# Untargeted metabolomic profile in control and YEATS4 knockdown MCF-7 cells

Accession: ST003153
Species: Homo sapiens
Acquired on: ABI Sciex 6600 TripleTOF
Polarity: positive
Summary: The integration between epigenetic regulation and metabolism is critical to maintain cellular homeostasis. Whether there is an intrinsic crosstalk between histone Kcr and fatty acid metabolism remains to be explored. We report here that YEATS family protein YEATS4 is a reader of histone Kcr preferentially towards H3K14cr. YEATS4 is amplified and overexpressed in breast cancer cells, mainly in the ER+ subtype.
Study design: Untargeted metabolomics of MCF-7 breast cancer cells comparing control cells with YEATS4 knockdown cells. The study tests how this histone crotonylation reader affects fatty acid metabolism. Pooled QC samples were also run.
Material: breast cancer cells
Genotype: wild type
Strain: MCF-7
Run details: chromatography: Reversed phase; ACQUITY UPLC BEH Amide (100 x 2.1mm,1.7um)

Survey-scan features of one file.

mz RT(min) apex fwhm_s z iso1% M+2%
335.105 4.84 3.5e3 6 - - -
236.028 4.84 2.9e3 6 - - -
285.123 4.84 2.5e3 6 - - -
303.081 4.84 2.3e3 6 - - -
263.084 4.84 1.8e3 5 - - -
634.394 4.84 1.5e3 4 - - -
68.051 4.85 1.3e4 7 1 6 -
406.142 4.85 1.2e4 3 1 21 -
537.179 4.85 6.5e3 3 1 27 -
326.626 4.85 6.3e3 3 - - -
499.229 4.85 5.8e3 3 1 25 -
422.108 4.85 5.1e3 3 - - -
198.068 4.85 4.9e3 5 1 18 -
192.583 4.85 4.8e3 3 - - -
329.114 4.85 4.7e3 3 - - -
287.102 4.85 4.4e3 3 - - -
559.157 4.85 4.1e3 3 1 30 -
390.165 4.85 4.0e3 3 1 34 -
450.173 4.85 3.8e3 4 1 30 -
253.113 4.85 3.6e3 3 - - -
138.056 4.85 3.5e3 4 - - -
386.173 4.85 3.1e3 5 - - -
521.201 4.85 3.0e3 3 1 40 -
115.725 4.85 3.0e3 7 - - -
261.102 4.85 3.0e3 3 - - -
154.022 4.85 2.6e3 4 - - -
428.123 4.85 2.5e3 4 - - -
318.637 4.85 2.1e3 3 - - -
414.125 4.85 2.1e3 3 2 38 -
472.153 4.85 2.1e3 4 1 22 -
313.134 4.85 1.9e3 4 - - -
273.085 4.85 1.9e3 2 - - -
345.602 4.85 1.8e3 3 - - -
636.267 4.85 1.7e3 3 - - -
652.244 4.85 1.6e3 3 - - -
603.192 4.85 1.5e3 3 - - -
123.059 4.86 1.1e4 3 - - -
81.046 4.86 2.2e3 5 - - -
69.859 4.86 1.9e3 7 - - -
98.063 4.86 1.9e3 5 - - -
